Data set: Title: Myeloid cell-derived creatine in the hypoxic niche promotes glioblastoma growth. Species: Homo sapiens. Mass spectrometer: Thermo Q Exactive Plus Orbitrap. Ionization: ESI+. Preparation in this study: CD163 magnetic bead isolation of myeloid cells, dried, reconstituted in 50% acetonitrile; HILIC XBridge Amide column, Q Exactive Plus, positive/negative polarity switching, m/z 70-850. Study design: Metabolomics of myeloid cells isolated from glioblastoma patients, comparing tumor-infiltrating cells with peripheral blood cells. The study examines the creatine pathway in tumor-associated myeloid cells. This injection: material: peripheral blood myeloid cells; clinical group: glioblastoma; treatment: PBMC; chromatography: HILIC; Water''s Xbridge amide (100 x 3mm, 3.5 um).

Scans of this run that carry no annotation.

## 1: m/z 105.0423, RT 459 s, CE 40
strong (>30%): 64.0158 96.0060

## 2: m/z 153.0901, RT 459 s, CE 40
strong (>30%): 59.0606

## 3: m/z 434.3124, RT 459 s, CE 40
strong (>30%): 59.0606

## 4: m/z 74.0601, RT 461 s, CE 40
strong (>30%): 58.0654

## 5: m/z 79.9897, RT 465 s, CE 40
strong (>30%): 53.0891 55.1501 56.3166 56.6191 56.9463 57.0597 59.0697 59.7229 59.9738 60.8939 61.0670 63.1190 64.2944 66.7218 67.7873 69.1955 71.1986 72.3589 75.6107 76.7829 78.3694

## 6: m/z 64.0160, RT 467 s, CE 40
strong (>30%): 51.2451 61.8765

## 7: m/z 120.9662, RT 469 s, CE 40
strong (>30%): 55.4135 60.4051 60.5080 72.8182 74.0787 81.6522 91.7631

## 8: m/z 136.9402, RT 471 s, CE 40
strong (>30%): 57.0558 103.0005

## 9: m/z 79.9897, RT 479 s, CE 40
strong (>30%): 55.7589

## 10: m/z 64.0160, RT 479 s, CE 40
strong (>30%): 52.4755 57.1614

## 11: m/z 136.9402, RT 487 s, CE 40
strong (>30%): 52.4294 89.7381

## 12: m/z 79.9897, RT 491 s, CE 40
strong (>30%): 51.5368 52.0480 56.9629 61.5148 73.5545

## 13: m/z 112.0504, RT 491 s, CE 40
strong (>30%): 112.0506
medium (5-30%): 95.0237

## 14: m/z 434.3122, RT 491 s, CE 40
strong (>30%): 59.0606

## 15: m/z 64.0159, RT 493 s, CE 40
strong (>30%): 53.4048 56.7120

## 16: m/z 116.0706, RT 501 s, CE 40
strong (>30%): 70.0652 116.0705

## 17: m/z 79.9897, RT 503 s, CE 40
strong (>30%): 64.6691

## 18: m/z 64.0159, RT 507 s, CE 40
strong (>30%): 63.1953 64.2689

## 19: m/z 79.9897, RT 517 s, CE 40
strong (>30%): 56.5479 75.0418 76.5837 77.0315

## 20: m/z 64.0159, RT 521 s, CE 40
strong (>30%): 53.1946

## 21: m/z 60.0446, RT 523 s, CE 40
strong (>30%): 60.4390

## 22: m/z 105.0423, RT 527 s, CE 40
strong (>30%): 58.6563 64.0159 88.3244

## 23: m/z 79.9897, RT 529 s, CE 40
strong (>30%): 50.1577 53.0725 53.7729 57.6615 58.2377 62.7139 64.1187 68.0818 69.4112

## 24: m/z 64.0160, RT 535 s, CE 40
strong (>30%): 51.2510 51.7146 57.3110 57.5207 58.9418 59.7192 62.4546

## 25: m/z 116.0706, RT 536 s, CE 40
strong (>30%): 70.0652
medium (5-30%): 116.0705

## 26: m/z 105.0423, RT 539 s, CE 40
strong (>30%): 59.6418 64.0160 74.3592 83.2209

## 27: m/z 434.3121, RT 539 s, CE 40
strong (>30%): 59.0606

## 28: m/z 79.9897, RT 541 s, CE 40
strong (>30%): 58.4951 67.6825 69.2722

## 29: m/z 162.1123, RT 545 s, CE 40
strong (>30%): 162.1121
medium (5-30%): 65.9417

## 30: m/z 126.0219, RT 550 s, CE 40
strong (>30%): 108.0445
medium (5-30%): 126.0216

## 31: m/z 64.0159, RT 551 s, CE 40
strong (>30%): 53.3720

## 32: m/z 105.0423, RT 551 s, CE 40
strong (>30%): 64.0159 68.1418 82.4478

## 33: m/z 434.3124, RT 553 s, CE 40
strong (>30%): 59.0606

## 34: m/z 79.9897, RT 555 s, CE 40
strong (>30%): 59.9306 60.9969 61.5471 70.4489

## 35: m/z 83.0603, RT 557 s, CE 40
strong (>30%): 56.0496

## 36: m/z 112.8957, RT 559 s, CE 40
strong (>30%): 112.8958
medium (5-30%): 52.0113 85.0760 95.0602

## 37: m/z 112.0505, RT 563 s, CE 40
strong (>30%): 112.0506
medium (5-30%): 84.0805

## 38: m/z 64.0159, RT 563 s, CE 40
strong (>30%): 54.4417

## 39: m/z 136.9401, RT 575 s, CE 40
strong (>30%): 76.9883 98.8886

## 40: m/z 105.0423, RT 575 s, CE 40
strong (>30%): 60.4733 64.0159 84.2367 84.9502 103.3886

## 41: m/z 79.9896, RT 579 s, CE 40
strong (>30%): 54.6082

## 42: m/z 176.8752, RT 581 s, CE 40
strong (>30%): 176.8753
weak (<5%): 52.3819 63.6060 84.8161 101.8003 137.7524 151.5348 165.1609

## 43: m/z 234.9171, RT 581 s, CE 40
strong (>30%): 136.9401
medium (5-30%): 69.2989 90.5318 124.2509 189.7005

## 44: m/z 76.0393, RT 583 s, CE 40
strong (>30%): 58.0654
medium (5-30%): 52.1875 57.6728 58.0677

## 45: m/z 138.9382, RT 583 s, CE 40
strong (>30%): 94.9295
medium (5-30%): 73.2308 102.9330
weak (<5%): 58.2250 67.2640 97.9744

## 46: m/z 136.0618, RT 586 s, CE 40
strong (>30%): 136.0617
weak (<5%): 119.0348

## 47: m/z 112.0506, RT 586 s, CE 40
strong (>30%): 112.0505
medium (5-30%): 95.0238

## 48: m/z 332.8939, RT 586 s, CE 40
strong (>30%): 136.9402

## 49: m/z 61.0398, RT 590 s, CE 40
strong (>30%): 61.0397
medium (5-30%): 58.7936

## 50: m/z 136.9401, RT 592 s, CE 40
strong (>30%): 55.5692 57.1157 64.3233 68.9710 69.9552

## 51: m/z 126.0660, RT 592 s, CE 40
strong (>30%): 84.9111 108.0445 126.0657
medium (5-30%): 50.9665 69.9037
